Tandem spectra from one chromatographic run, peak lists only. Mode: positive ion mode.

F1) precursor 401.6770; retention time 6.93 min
121.0226:10 177.0626:10 185.0924:14 186.1040:10 242.1198:9 321.1220:12 370.1529:9 378.6708:42 379.1695:37 384.0078:10 385.7806:10 393.1664:9 394.6660:11 401.6746:100

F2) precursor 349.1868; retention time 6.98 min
140.1651:7 267.1511:7 281.0422:7 289.1205:10 291.2328:7 314.8896:7 315.7307:7 321.1280:7 325.8830:7 326.1346:7 346.8253:8 347.1516:7 347.1826:7 349.1829:100

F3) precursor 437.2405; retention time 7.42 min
146.0504:6 161.0609:7 258.7440:6 270.1066:6 324.0891:6 341.0304:6 391.0085:6 406.8049:7 415.8994:6 419.7766:6 430.7307:7 432.4301:6 433.1340:6 437.2351:100

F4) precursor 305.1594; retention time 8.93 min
49.0661:12 86.0283:11 106.0398:10 175.0583:10 186.8966:10 199.9488:10 212.1350:13 227.8778:8 237.8924:10 247.0440:10 250.9257:9 281.9510:13 303.2669:8 305.1574:100

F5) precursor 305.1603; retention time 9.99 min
97.9883:11 129.0581:8 159.1396:8 231.9409:12 237.8770:9 245.8914:8 250.9255:10 259.1639:10 263.9066:16 265.8551:12 279.2304:13 280.8657:8 281.9113:11 305.1560:100

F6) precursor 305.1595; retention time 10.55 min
97.0292:6 162.1948:6 178.8735:7 182.9263:8 225.8795:6 237.8833:7 237.9110:6 245.0677:11 263.9063:7 276.0436:8 281.9377:7 282.9713:7 284.1074:8 305.1580:100

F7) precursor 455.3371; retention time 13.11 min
111.9047:5 158.9643:4 175.8099:5 239.1612:100 240.1613:13 242.9137:6 315.8203:6 320.8700:5 414.2750:5 423.8249:5 437.3752:5

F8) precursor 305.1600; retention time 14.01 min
94.1088:3 134.8859:4 149.0314:4 201.9151:3 221.9660:3 224.8725:4 233.1550:5 236.8897:3 262.8586:4 265.8985:3 271.7220:4 303.1381:18 303.1916:3 305.1576:100

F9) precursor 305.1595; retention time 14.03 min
104.1160:6 141.0836:5 203.8544:5 218.8284:5 236.9666:6 241.1640:5 253.9172:5 263.9010:5 280.8678:5 283.9097:5 299.3080:6 300.0316:5 303.1393:13 305.1578:100

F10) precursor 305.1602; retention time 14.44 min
59.0103:3 140.9653:3 172.8637:3 182.8913:3 218.1957:4 226.8918:4 261.9045:4 277.0730:3 283.8760:3 296.6864:3 302.9166:3 305.1562:100

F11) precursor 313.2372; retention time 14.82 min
44.9395:8 81.0573:8 99.0196:5 115.0339:6 133.0434:6 149.9541:8 189.0180:6 207.0355:5 249.8397:7 251.9645:6 254.9557:5 271.1587:6 311.1372:11 313.2358:100

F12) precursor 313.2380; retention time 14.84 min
53.8959:4 105.9498:6 146.0630:5 147.0436:5 167.9072:5 189.0198:5 207.1328:4 208.9787:5 253.0872:6 257.0925:5 286.8958:5 289.6871:5 311.2565:5 313.2345:100

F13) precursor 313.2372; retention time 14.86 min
76.0308:8 169.1241:8 172.0119:10 174.8190:9 214.0791:9 225.1387:8 230.9816:10 235.1870:10 244.2649:11 267.9692:9 269.0389:9 298.2727:9 301.2466:9 313.2359:100

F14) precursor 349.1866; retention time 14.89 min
61.9337:6 216.0598:6 222.2596:6 246.8593:7 261.9687:6 264.8598:8 279.8959:6 290.2354:6 306.2443:6 307.2448:6 329.2191:6 338.7156:8 347.0890:6 349.1831:100

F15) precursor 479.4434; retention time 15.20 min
128.9631:12 223.1267:9 255.1805:9 259.1605:11 321.3300:42 322.3230:11 341.9500:10 406.3888:10 421.3603:12 461.4250:39 462.4281:22 464.4187:10 476.3250:10 479.4423:100

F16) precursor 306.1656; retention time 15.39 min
149.0288:84 154.0439:84 161.0584:62 167.0385:77 167.8730:61 168.0303:69 186.0944:100 208.9606:66 212.0099:69 218.8778:61 264.7557:59 272.2040:67 299.8928:72 304.2548:77

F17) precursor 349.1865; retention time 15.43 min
149.0243:7 174.9002:6 174.9529:5 192.9775:6 199.0716:6 216.0605:5 220.9975:6 232.8118:6 239.9999:6 252.2104:5 286.2011:7 293.7760:5 324.1055:5 349.1843:100

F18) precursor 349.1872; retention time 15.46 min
119.0145:8 122.0583:7 162.8824:7 172.8662:6 207.8548:6 208.0299:7 209.8337:6 245.0863:6 264.1638:6 290.2660:6 307.0834:7 324.0974:8 347.2077:9 349.1836:100

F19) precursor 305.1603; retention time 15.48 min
149.0244:18 155.1924:4 156.8381:3 187.1577:4 205.1976:4 229.2119:3 235.9103:3 248.1273:4 266.7417:4 299.8691:4 302.9028:3 305.1558:100

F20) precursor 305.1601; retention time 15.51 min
121.0249:4 138.0527:6 149.0244:10 149.0607:5 167.0264:5 184.8804:6 263.9150:6 281.6905:7 305.1570:100

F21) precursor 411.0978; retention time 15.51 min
73.9264:5 123.0366:6 174.2088:8 284.9199:6 307.8349:7 321.3831:6 346.3333:5 351.1577:6 378.2342:7 394.1168:7 403.0691:5 403.4288:8 408.0753:6 411.0933:100

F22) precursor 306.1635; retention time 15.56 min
149.0250:43 167.0377:18 200.8981:23 207.0548:19 241.9678:27 248.1774:24 249.0749:21 257.9924:25 284.9127:19 306.1602:100

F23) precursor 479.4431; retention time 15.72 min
95.0843:9 125.1063:15 151.0621:9 212.8890:9 322.3303:10 421.3539:24 422.3681:11 423.3867:9 444.3819:9 449.0133:10 459.4204:10 461.4252:52 462.4301:42 479.4392:100

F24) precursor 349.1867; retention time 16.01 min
142.1348:4 192.7728:6 216.0664:6 218.1483:5 230.0743:4 306.0525:4 308.1592:5 308.2640:4 310.1294:4 312.2360:5 332.1468:4 341.9942:4 347.2482:4 349.1840:100

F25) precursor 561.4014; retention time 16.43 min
158.9589:4 173.0840:5 197.9498:4 205.0807:5 276.1559:5 390.7886:5 395.8529:4 418.3511:4 472.8250:4 500.9464:5 514.2324:5 521.4245:4 559.5836:8 561.3965:100

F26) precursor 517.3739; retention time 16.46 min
207.0260:6 210.1188:7 233.1698:7 424.7867:5 429.2944:5 436.6869:6 448.9076:5 449.4433:6 455.3196:6 473.3134:5 485.2871:5 490.6597:5 491.0565:5 517.3699:100

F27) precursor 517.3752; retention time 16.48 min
224.1209:4 281.9608:4 330.1730:4 353.2490:4 404.1562:5 418.3591:4 419.7077:4 443.2249:5 479.2821:5 481.2885:4 504.4089:4 514.2502:5 515.4470:5 517.3702:100

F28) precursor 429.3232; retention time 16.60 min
122.0650:6 135.1172:9 147.9668:6 164.1525:8 171.0186:6 183.0959:6 226.9527:12 244.8497:6 266.8655:6 269.2116:6 293.1726:7 315.2294:6 362.9436:7 429.3170:100

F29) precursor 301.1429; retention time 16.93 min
110.9233:40 184.0989:41 184.8964:39 211.9319:48 213.9504:44 221.2311:39 240.1694:54 257.2514:42 264.2446:43 280.8723:42 281.0258:42 283.1685:85 299.1491:62 301.1435:100

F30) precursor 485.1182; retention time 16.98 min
226.9605:10 252.7289:11 278.3297:10 283.2556:8 346.2514:8 403.8122:8 413.9701:9 436.2633:8 481.9656:8 482.2609:9 482.3266:12 482.8022:18 483.2939:17 485.1124:100

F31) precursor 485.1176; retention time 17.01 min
113.0774:3 146.1276:3 189.9618:3 275.8748:4 357.3507:3 357.8425:4 403.9602:3 420.8747:3 421.0462:3 442.3023:5 482.2861:5 482.7973:6 483.3238:4 485.1105:100

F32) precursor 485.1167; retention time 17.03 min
226.9504:2 260.0717:2 266.9696:2 377.8124:2 389.7195:2 421.8638:2 431.9263:2 460.2598:2 478.5531:2 481.7957:2 482.2991:5 482.7978:4 482.8973:2 485.1137:100

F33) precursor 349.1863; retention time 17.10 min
97.1018:4 201.2314:3 211.0002:4 216.0665:5 220.8674:3 257.7563:3 260.7816:4 264.0897:3 305.2423:3 335.2851:3 336.7299:4 340.2451:4 347.1598:4 349.1832:100

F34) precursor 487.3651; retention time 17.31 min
51.9040:8 174.9346:7 201.2286:6 224.0735:7 230.8785:7 281.9043:6 289.8527:6 302.2869:6 340.3442:7 344.1625:8 355.1373:6 357.3499:7 448.1542:8 487.3593:100

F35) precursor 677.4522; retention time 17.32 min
158.9717:6 166.1245:7 185.0998:7 226.9506:15 263.1333:8 265.9615:8 362.9211:6 460.9093:7 537.4873:7 612.7448:7 636.0037:8 641.0379:7 674.4103:6 677.4435:100

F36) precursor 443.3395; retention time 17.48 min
133.0888:38 158.9613:30 226.9484:35 238.9064:30 257.1236:29 260.8937:33 306.9027:48 350.8328:30 403.0765:35 433.4326:33 435.3574:30 441.2434:35 441.2995:100 441.3509:55

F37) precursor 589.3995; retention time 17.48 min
173.0388:75 173.0729:80 212.9530:86 301.1490:75 342.9298:76 371.1718:100 427.3218:80 486.8672:68 519.9618:70 529.3667:78 533.4455:70 552.9832:78 579.2495:70 586.8234:64

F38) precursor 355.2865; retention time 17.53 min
115.0593:11 122.0605:6 139.9957:6 170.9873:7 226.9576:8 268.8394:7 285.8948:5 307.8382:5 315.2753:6 333.2826:6 333.7560:7 352.1765:6 353.2553:5 355.2820:100

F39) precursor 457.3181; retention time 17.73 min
107.0812:8 188.0817:8 242.1999:8 255.0691:8 258.8914:10 297.0081:8 298.2957:8 331.1716:8 355.2002:11 391.3273:8 401.1764:8 437.3569:10 455.3087:56 457.3121:100

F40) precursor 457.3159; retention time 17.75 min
120.0915:7 127.0871:7 214.1337:8 277.1354:8 315.1617:6 320.8653:7 322.8739:6 338.2794:7 359.2668:7 393.2195:10 400.0411:7 413.2047:7 455.3098:21 457.3123:100

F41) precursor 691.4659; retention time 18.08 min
173.0757:5 226.9504:12 344.8532:4 432.2324:4 460.2682:5 488.1247:4 552.9324:6 624.8542:4 655.5763:6 663.4271:5 688.1055:5 688.5524:5 688.9463:5 691.4575:100

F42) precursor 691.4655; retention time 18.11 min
142.1350:7 200.9546:6 210.1134:8 273.9509:5 333.9523:5 408.2479:6 423.1727:6 429.1797:6 512.2890:8 548.4949:7 676.0148:6 688.4374:7 689.4841:7 691.4598:100

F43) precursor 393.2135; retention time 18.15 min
160.0903:7 176.7953:10 191.0306:8 205.2064:7 226.9577:7 270.3329:10 271.2106:8 325.2374:9 333.1892:8 349.1949:7 369.0435:8 377.3135:7 391.0527:8 393.2097:100

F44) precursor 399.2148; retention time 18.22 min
129.9905:66 142.0160:58 243.0678:60 265.9584:100 291.7661:69 318.2784:59 331.2655:77 339.0483:64 339.2315:62 352.6576:60 362.6886:59 383.2818:69 396.2125:64 397.3027:82

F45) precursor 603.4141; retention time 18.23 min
181.0597:5 182.9904:5 250.2476:5 321.6855:5 377.1191:5 430.9163:5 491.3165:5 533.3298:5 538.9567:5 557.4094:7 586.4802:6 600.4235:5 601.4664:6 603.4086:100

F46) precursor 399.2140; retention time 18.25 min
129.9866:5 150.1216:6 152.0690:4 156.1382:5 174.0769:5 193.1485:5 239.2353:5 284.8351:5 292.3613:5 299.3001:5 359.2174:4 383.2234:4 397.3170:8 399.2090:100

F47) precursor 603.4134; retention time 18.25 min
158.9605:5 173.0823:6 197.9774:6 292.3511:6 430.9211:6 467.3867:6 469.9342:5 470.9217:6 495.5963:5 513.6628:5 530.1310:5 575.3847:5 600.9805:5 603.4055:100

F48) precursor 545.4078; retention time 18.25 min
149.1356:38 184.8853:41 228.1280:43 302.9100:47 303.9180:45 306.8954:53 371.4589:47 399.2053:77 412.3309:43 431.5198:43 500.3664:43 528.4597:45 529.3751:40 543.3873:100

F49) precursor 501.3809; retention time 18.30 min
122.1043:8 129.9867:9 158.9651:13 165.8959:9 173.0859:7 182.9071:9 199.0741:9 226.9494:21 257.1140:9 415.6642:8 436.1591:8 441.2803:8 467.2753:11 501.3759:100

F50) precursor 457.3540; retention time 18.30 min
164.9641:29 183.0310:37 207.9464:31 215.1426:46 274.9431:37 281.2659:27 327.3219:29 337.3467:40 351.2055:40 360.2559:28 369.2684:35 418.2611:29 419.0186:34 455.3083:100

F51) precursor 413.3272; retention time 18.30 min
142.8595:6 286.2209:8 303.1485:7 310.1363:6 318.2858:8 343.9877:5 349.1900:8 371.1562:14 387.2552:7 388.8588:7 396.3556:7 397.3706:6 411.3539:11 413.3239:100

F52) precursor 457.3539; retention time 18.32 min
266.2931:4 289.2425:4 320.8047:3 356.8415:4 371.1508:4 392.1981:3 393.2043:5 426.3224:3 427.9596:4 436.7121:3 438.4191:4 454.4405:3 455.3120:25 457.3475:100

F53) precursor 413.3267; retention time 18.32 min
121.1013:10 235.1038:7 241.0429:10 327.2643:7 349.1804:13 351.1608:8 371.1538:10 392.6909:9 396.2090:8 411.2525:10 411.3014:8 411.3418:7 411.3845:7 413.3219:100

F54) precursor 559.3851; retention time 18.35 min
184.8830:6 203.1131:6 204.0502:5 221.9452:6 311.7791:6 350.8367:5 385.1986:6 421.9534:5 501.3963:9 516.4779:5 525.4498:5 556.8092:5 557.8711:6 559.3793:100

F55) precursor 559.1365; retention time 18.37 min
185.1970:2 226.9527:3 292.3346:2 384.3197:2 414.4642:2 453.1561:2 494.4945:2 522.2882:2 529.0326:2 551.3511:2 555.8865:2 556.3498:2 557.3776:2 559.1317:100

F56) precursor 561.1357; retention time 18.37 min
158.9714:4 209.9576:4 266.1796:4 293.1417:4 318.8651:4 321.3221:4 396.0706:4 443.3758:4 459.4355:4 558.6234:4 558.6940:4 559.1267:100 559.3821:36 561.1279:40

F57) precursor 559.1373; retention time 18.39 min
151.1404:3 158.9628:2 214.9616:3 254.9834:3 308.8653:3 405.7580:3 434.6764:3 523.5258:3 523.9175:3 555.3631:5 555.8416:3 556.3579:5 557.4098:3 559.1313:100

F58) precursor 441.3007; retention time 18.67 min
213.0956:4 315.1580:5 357.1241:4 371.2310:4 421.3621:7 437.8449:5 438.2375:6 438.7575:4 439.1675:4 439.2468:10 439.3051:6 439.3649:7 439.4128:6 441.2965:100

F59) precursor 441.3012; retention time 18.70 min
100.0758:7 173.0703:7 173.0886:8 181.1297:7 315.1160:7 323.0619:8 323.2025:8 364.8454:7 371.1719:7 422.3827:7 438.4086:7 439.3867:7 439.4159:10 441.2961:100

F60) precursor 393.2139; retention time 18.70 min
132.0050:13 153.0181:6 158.9905:11 167.9764:7 195.1066:6 199.0013:7 283.1216:7 313.1646:9 331.1741:9 345.2522:7 367.1935:10 373.2185:7 391.2764:8 393.2096:100

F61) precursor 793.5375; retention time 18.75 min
122.1000:9 217.1031:8 233.9061:8 242.8572:8 296.9020:9 301.2079:8 303.2288:10 437.1975:11 457.9690:10 612.7977:11 624.9082:8 772.0213:8 791.7219:17 793.5273:100

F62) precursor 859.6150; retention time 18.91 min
158.9624:7 170.9974:7 226.9514:15 255.0786:7 280.9087:8 300.9576:9 315.1606:7 439.2485:8 441.2112:7 441.2961:100 442.2927:20 443.2933:8 551.3785:9 615.8754:7

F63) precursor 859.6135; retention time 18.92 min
226.9519:22 315.1405:7 316.1978:7 327.0699:9 401.2044:6 441.1863:7 441.2964:100 442.2967:30 443.2851:7 450.9426:6 459.3285:6 702.8690:7 709.0720:6 727.5178:6

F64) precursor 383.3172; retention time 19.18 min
116.0626:3 139.1843:4 181.9503:4 247.8703:4 287.1479:3 306.1606:4 312.9786:4 331.3132:4 339.1991:3 347.7715:5 357.0071:3 362.9357:4 381.0219:5 383.3120:100

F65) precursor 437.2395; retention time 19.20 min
85.0509:25 99.0630:25 149.0340:22 282.2754:20 301.3014:22 355.7789:20 365.1462:23 379.3227:25 388.0515:25 405.3860:19 419.4024:19 420.0916:20 421.3489:30 437.2343:100

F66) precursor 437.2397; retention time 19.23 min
184.8883:12 218.1072:13 230.9839:11 232.9118:13 265.9653:11 283.2690:11 301.2915:12 352.1910:13 357.3547:28 360.3580:21 403.3642:13 420.4214:12 435.2494:13 437.2345:100

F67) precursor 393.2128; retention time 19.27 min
151.0424:5 151.0938:5 254.1417:5 258.9553:4 283.2419:5 305.8086:5 321.2539:5 326.2316:5 343.7814:4 351.0002:10 371.9886:5 376.1537:7 391.1982:5 393.2073:100

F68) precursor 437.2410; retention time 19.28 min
169.1001:26 184.8912:28 242.1843:30 300.9656:26 301.3041:30 315.1615:34 316.3144:38 327.2281:27 340.3433:27 357.3550:100 358.3556:29 381.2779:40 393.3417:27 413.4149:27

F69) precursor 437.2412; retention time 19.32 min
91.9053:56 127.1479:60 183.2090:53 226.9456:60 265.9658:55 282.9511:53 285.3499:66 301.2997:73 303.1663:62 304.9730:54 321.1832:54 339.3607:60 357.3558:100 392.0291:61

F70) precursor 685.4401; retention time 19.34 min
129.9937:8 161.1093:8 164.9184:7 220.9473:8 333.9508:8 347.1708:7 362.9167:18 371.1531:13 383.9027:7 617.5271:7 619.5274:7 640.9166:9 683.5658:7 685.4348:100

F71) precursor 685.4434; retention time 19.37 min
158.9639:6 174.0772:7 265.9621:6 329.2370:6 452.2161:6 479.3955:6 553.0911:6 577.5935:6 579.9397:6 595.5390:7 618.0415:6 646.8348:6 683.4224:11 685.4341:100

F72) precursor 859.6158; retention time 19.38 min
226.9482:21 381.2939:18 430.9099:11 441.2932:100 442.2946:30 443.2949:10 462.1571:10 514.8688:10 566.9048:12 720.9886:10 788.2651:10 856.2102:11 856.7719:11 857.2057:11

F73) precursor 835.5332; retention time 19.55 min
100.9216:6 171.1471:6 173.0783:100 174.0782:13 175.1225:22 193.0019:6 195.0506:6 226.9477:28 265.9630:8 362.9359:10 372.1765:6 377.2698:6 566.8824:20 702.8559:10

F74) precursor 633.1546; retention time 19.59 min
158.9666:16 173.0804:10 197.9869:8 226.9505:29 341.3739:9 362.9272:14 430.9140:25 498.9024:8 591.8845:8 613.5471:8 629.4681:10 631.1022:9 631.4383:20 633.1519:100

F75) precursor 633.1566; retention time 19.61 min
90.9769:5 158.9628:20 226.9518:19 290.9560:6 362.9277:12 430.9131:22 431.9323:7 498.8905:8 499.3817:6 552.3823:6 630.4362:6 631.1182:7 631.4377:22 633.1526:100

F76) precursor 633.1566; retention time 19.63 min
90.9803:7 158.9600:8 186.1271:5 226.9505:32 362.9268:48 430.9178:18 481.6946:6 498.9043:13 537.8907:6 566.9012:6 598.3983:10 631.1238:8 631.4374:24 633.1503:100

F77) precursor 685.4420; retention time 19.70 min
226.9517:2 243.1270:1 266.1307:1 276.8406:1 333.9483:1 430.9044:1 465.2368:1 465.9683:1 498.8961:1 504.2924:1 549.4550:1 566.8807:1 604.7244:1 685.4337:100

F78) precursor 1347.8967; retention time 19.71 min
226.9515:19 401.9383:8 430.9194:8 431.9214:7 563.4882:8 573.8585:7 632.1981:7 685.4316:100 686.4390:55 687.4467:16 1115.3328:8 1260.3870:8 1309.0803:9 1347.8933:21

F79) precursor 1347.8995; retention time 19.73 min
158.9615:6 226.9509:7 566.9053:9 673.7504:6 685.4328:100 686.4370:24 687.4456:15 687.7242:6 688.4500:6 703.4823:6 857.8195:6 1209.8475:6 1317.2828:7 1328.8008:6

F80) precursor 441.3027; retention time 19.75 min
131.1129:6 218.9171:5 226.9540:19 254.2636:6 339.9817:7 371.1635:11 372.1612:8 373.1623:6 385.3441:6 421.3634:6 438.4113:7 439.1494:8 439.3925:6 441.2989:100

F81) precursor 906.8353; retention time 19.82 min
158.9634:15 226.9506:100 294.9403:12 359.2258:9 362.9272:28 430.9101:20 498.9070:10 566.8976:19 567.8913:9 634.8781:23 702.8576:10 770.8510:23 838.8374:9 842.4875:9

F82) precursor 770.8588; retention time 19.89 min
90.9746:9 158.9626:31 226.9512:100 227.9523:14 248.0522:9 362.9264:38 430.9141:36 498.9002:24 500.9063:8 566.8876:41 634.8773:14 685.4418:10 702.8660:16 767.6372:8

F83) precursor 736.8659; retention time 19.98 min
158.9660:18 170.1400:8 180.8193:9 226.9518:100 294.9401:11 307.2136:8 329.2446:13 362.9237:31 430.9110:61 499.9050:7 566.8833:14 567.8917:12 634.8749:9 734.5359:11

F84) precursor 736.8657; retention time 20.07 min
158.9625:11 173.0810:9 226.9517:100 227.9520:11 228.9590:18 294.9409:9 362.9245:38 430.9182:39 477.2804:10 498.9038:16 537.9313:9 566.8815:11 634.8583:12 702.8654:11

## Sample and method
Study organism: Microbial and fungal isolates from lichen
MS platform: maXis
Sample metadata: material: agar culture extract
Project: Lichen isolates
MassIVE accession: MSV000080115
